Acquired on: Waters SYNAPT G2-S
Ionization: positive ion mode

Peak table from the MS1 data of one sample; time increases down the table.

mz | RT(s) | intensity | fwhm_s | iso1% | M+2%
208.063 | 105 | 4.9e2 | 12 | - | -
283.074 | 105 | 4.2e2 | 23 | - | -
460.477 | 105 | 4.1e2 | 21 | - | -
536.163 | 106 | 9.9e2 | 71 | - | -
184.133 | 106 | 8.7e2 | 5 | - | -
115.062 | 106 | 6.5e2 | 26 | - | -
614.177 | 106 | 4.2e2 | 30 | - | -
208.066 | 106 | 3.9e2 | 14 | - | -
167.074 | 107 | 1.9e3 | 12 | - | -
152.022 | 107 | 1.3e3 | 32 | - | -
169.133 | 107 | 1.2e3 | 7 | - | -
106.029 | 107 | 9.3e2 | 21 | - | -
185.067 | 107 | 7.8e2 | 3 | - | -
350.086 | 107 | 5.3e2 | 5 | - | -
283.106 | 107 | 4.8e2 | 5 | - | -
309.003 | 107 | 3.9e2 | 26 | - | -
293.030 | 108 | 5.6e2 | 23 | - | -
224.019 | 108 | 4.4e2 | 8 | - | -
126.091 | 108 | 4.1e2 | 40 | - | -
271.090 | 108 | 3.8e2 | 11 | - | -
136.048 | 110 | 1.8e3 | 31 | - | -
127.039 | 110 | 1.4e3 | 31 | - | -
152.107 | 110 | 1.0e3 | 19 | - | -
303.136 | 110 | 4.7e2 | 20 | - | -
180.150 | 111 | 8.9e2 | 7 | - | -
154.061 | 111 | 5.5e2 | 31 | - | -
156.084 | 111 | 4.6e2 | 20 | - | -
495.060 | 111 | 3.9e2 | 9 | - | -
178.134 | 112 | 7.3e2 | 6 | 22 | -
224.016 | 113 | 4.2e2 | 8 | - | -
688.204 | 113 | 4.2e2 | 23 | - | -
104.107 | 115 | 1.6e3 | 28 | - | -
212.034 | 115 | 7.0e2 | 28 | - | -
151.075 | 115 | 4.8e2 | 5 | - | -
154.098 | 116 | 1.1e3 | 6 | - | -
206.046 | 116 | 9.7e2 | 23 | - | -
550.630 | 116 | 7.8e2 | 11 | - | -
301.211 | 116 | 3.9e2 | 15 | - | -
520.338 | 118 | 7.6e2 | 7 | - | -
227.125 | 119 | 1.8e3 | 23 | 8 | -
128.107 | 120 | 1.4e3 | 6 | - | -
496.338 | 121 | 8.6e2 | 8 | - | -
167.069 | 122 | 7.8e2 | 19 | - | -
148.076 | 123 | 7.3e2 | 7 | - | -
115.087 | 123 | 3.8e2 | 6 | - | -
183.113 | 124 | 1.9e3 | 10 | - | -
141.102 | 124 | 1.5e3 | 11 | - | -
150.054 | 124 | 1.3e3 | 11 | - | -
310.163 | 124 | 9.5e2 | 29 | 20 | -
239.105 | 124 | 4.7e2 | 8 | - | -
238.105 | 125 | 1.4e3 | 17 | - | -
150.091 | 125 | 1.3e3 | 5 | - | -
280.091 | 125 | 1.2e3 | 6 | - | -
519.111 | 125 | 9.2e2 | 15 | 41 | -
293.074 | 125 | 8.7e2 | 12 | - | -
248.064 | 125 | 8.2e2 | 10 | - | -
190.123 | 125 | 7.5e2 | 27 | - | -
320.096 | 125 | 7.5e2 | 11 | - | -
264.121 | 125 | 6.6e2 | 13 | - | -
270.094 | 125 | 6.4e2 | 16 | - | -
313.031 | 125 | 5.9e2 | 13 | - | -
264.037 | 125 | 5.8e2 | 7 | - | -
326.037 | 125 | 5.6e2 | 18 | - | -
243.102 | 125 | 5.1e2 | 12 | - | -
371.167 | 125 | 4.9e2 | 11 | - | -
126.077 | 125 | 4.7e2 | 8 | - | -
126.055 | 125 | 4.3e2 | 13 | - | -
336.070 | 126 | 1.8e3 | 11 | 16 | -
129.102 | 126 | 1.7e3 | 5 | - | -
187.123 | 126 | 1.3e3 | 23 | - | -
251.091 | 126 | 1.1e3 | 17 | - | -
154.072 | 126 | 1.1e3 | 8 | - | -
185.071 | 126 | 1.0e3 | 24 | - | -
182.081 | 126 | 9.5e2 | 17 | - | -
191.053 | 126 | 8.9e2 | 23 | - | -
309.049 | 126 | 7.9e2 | 8 | - | -
310.166 | 126 | 7.8e2 | 7 | 25 | -
296.064 | 126 | 7.1e2 | 10 | - | -
415.099 | 126 | 6.7e2 | 12 | - | -
229.120 | 126 | 6.2e2 | 11 | - | -
240.123 | 126 | 5.4e2 | 10 | - | -
180.138 | 126 | 5.2e2 | 22 | - | -
350.084 | 126 | 4.4e2 | 9 | - | -
326.073 | 126 | 4.3e2 | 9 | - | -
557.068 | 126 | 4.2e2 | 13 | - | -
242.138 | 126 | 4.2e2 | 6 | - | -
611.183 | 127 | 1.8e3 | 37 | - | -
259.078 | 127 | 1.7e3 | 17 | - | -
162.055 | 127 | 1.5e3 | 17 | - | -
167.056 | 127 | 9.8e2 | 15 | - | -
374.252 | 127 | 8.7e2 | 18 | - | -
194.081 | 127 | 8.3e2 | 18 | - | -
268.002 | 127 | 7.3e2 | 6 | - | -
259.100 | 127 | 6.5e2 | 9 | - | -
266.136 | 127 | 6.3e2 | 14 | - | -
271.046 | 127 | 6.2e2 | 9 | - | -
298.116 | 127 | 5.0e2 | 12 | - | -
441.113 | 127 | 4.2e2 | 12 | - | -
242.102 | 127 | 4.1e2 | 29 | - | -
227.139 | 128 | 1.8e3 | 7 | - | -
118.065 | 128 | 1.3e3 | 16 | - | -
255.074 | 128 | 9.1e2 | 10 | - | -
297.057 | 128 | 8.8e2 | 16 | - | -
151.097 | 128 | 8.7e2 | 11 | - | -
216.102 | 128 | 7.3e2 | 9 | - | -
613.180 | 128 | 7.2e2 | 40 | - | -
103.054 | 128 | 6.3e2 | 8 | - | -
399.126 | 128 | 5.6e2 | 16 | - | -
246.023 | 128 | 5.2e2 | 4 | - | -
236.977 | 128 | 4.7e2 | 12 | - | -
292.150 | 128 | 4.0e2 | 9 | - | -
473.085 | 128 | 4.0e2 | 8 | - | -
439.170 | 128 | 4.0e2 | 13 | - | -
172.039 | 129 | 1.7e3 | 19 | - | -
215.102 | 129 | 1.5e3 | 10 | - | -
118.122 | 129 | 1.5e3 | 8 | - | -
149.060 | 129 | 1.2e3 | 6 | - | -
372.237 | 129 | 9.0e2 | 12 | - | -
134.060 | 129 | 8.8e2 | 7 | - | -
449.104 | 129 | 7.4e2 | 27 | - | -
163.042 | 129 | 6.5e2 | 15 | - | -
255.135 | 129 | 5.5e2 | 21 | - | -
252.951 | 129 | 5.4e2 | 8 | - | -
457.089 | 129 | 5.4e2 | 12 | - | -
503.107 | 129 | 5.0e2 | 23 | - | -
115.051 | 129 | 5.0e2 | 7 | - | -
203.035 | 129 | 4.9e2 | 10 | - | -
310.144 | 129 | 4.7e2 | 16 | - | -
206.080 | 129 | 3.9e2 | 27 | - | -
487.061 | 129 | 3.8e2 | 23 | - | -
106.065 | 129 | 3.8e2 | 9 | - | -
190.061 | 131 | 1.2e3 | 20 | - | -
152.056 | 131 | 1.2e3 | 38 | - | -
301.215 | 131 | 1.1e3 | 6 | - | -
319.126 | 131 | 1.1e3 | 25 | - | -
197.092 | 131 | 7.0e2 | 13 | - | -
100.112 | 131 | 5.4e2 | 7 | - | -
140.071 | 131 | 4.4e2 | 9 | - | -
275.052 | 131 | 3.9e2 | 11 | - | -
226.082 | 132 | 1.8e3 | 17 | 24 | -
208.071 | 132 | 9.5e2 | 19 | - | -
272.095 | 132 | 5.9e2 | 26 | - | -
212.091 | 132 | 5.8e2 | 19 | - | -
174.055 | 132 | 4.4e2 | 13 | - | -
429.087 | 132 | 4.3e2 | 40 | - | -
310.202 | 132 | 4.2e2 | 7 | - | -
128.028 | 132 | 4.0e2 | 19 | - | -
763.213 | 132 | 3.8e2 | 36 | - | -
261.089 | 132 | 3.8e2 | 11 | - | -
170.092 | 133 | 1.4e3 | 14 | - | -
202.107 | 133 | 1.1e3 | 9 | - | -
291.083 | 133 | 6.2e2 | 20 | - | -
121.040 | 133 | 5.6e2 | 19 | - | -
162.111 | 133 | 4.7e2 | 26 | - | -
184.097 | 133 | 4.5e2 | 14 | - | -
209.128 | 133 | 4.4e2 | 10 | - | -
140.053 | 133 | 4.1e2 | 12 | - | -
171.112 | 133 | 4.0e2 | 9 | - | -
179.081 | 134 | 1.5e3 | 12 | - | -
169.133 | 134 | 1.4e3 | 7 | - | -
227.102 | 134 | 1.1e3 | 14 | - | -
120.044 | 134 | 6.9e2 | 19 | - | -
485.046 | 134 | 4.3e2 | 17 | - | -
285.334 | 134 | 4.3e2 | 36 | - | -
226.180 | 134 | 4.2e2 | 27 | - | -
174.149 | 135 | 1.9e3 | 17 | - | -
161.107 | 135 | 1.7e3 | 22 | - | -
355.051 | 135 | 9.5e2 | 7 | - | -
688.197 | 135 | 8.9e2 | 33 | - | -
283.129 | 135 | 7.5e2 | 16 | - | -
186.058 | 135 | 7.0e2 | 30 | - | -
301.212 | 135 | 5.3e2 | 19 | - | -
188.091 | 135 | 5.0e2 | 18 | - | -
471.089 | 135 | 4.9e2 | 25 | - | -
449.111 | 135 | 4.9e2 | 6 | - | -
185.092 | 135 | 4.1e2 | 33 | - | -
180.101 | 136 | 1.8e3 | 12 | 19 | -
301.138 | 136 | 9.3e2 | 18 | - | -
335.100 | 136 | 7.9e2 | 24 | - | -
208.096 | 136 | 7.6e2 | 29 | - | -
836.232 | 136 | 7.5e2 | 8 | - | -
198.043 | 136 | 6.7e2 | 25 | - | -
116.049 | 136 | 5.2e2 | 18 | - | -
147.055 | 136 | 5.1e2 | 18 | - | -
248.113 | 136 | 4.3e2 | 9 | - | -
128.107 | 136 | 4.2e2 | 18 | - | -
612.181 | 137 | 1.5e3 | 69 | - | -
197.006 | 137 | 9.8e2 | 32 | - | -
283.111 | 137 | 9.0e2 | 17 | - | -
298.200 | 137 | 8.8e2 | 13 | - | -
246.133 | 137 | 7.7e2 | 31 | - | -
209.093 | 137 | 5.7e2 | 17 | - | -
187.108 | 137 | 5.6e2 | 23 | - | -
233.125 | 137 | 5.2e2 | 9 | - | -
196.997 | 137 | 4.2e2 | 33 | - | -
274.091 | 137 | 3.9e2 | 15 | - | -
271.092 | 138 | 1.9e3 | 23 | - | -
137.060 | 138 | 8.4e2 | 24 | - | -
301.140 | 138 | 7.2e2 | 22 | - | -
209.103 | 138 | 5.2e2 | 25 | - | -
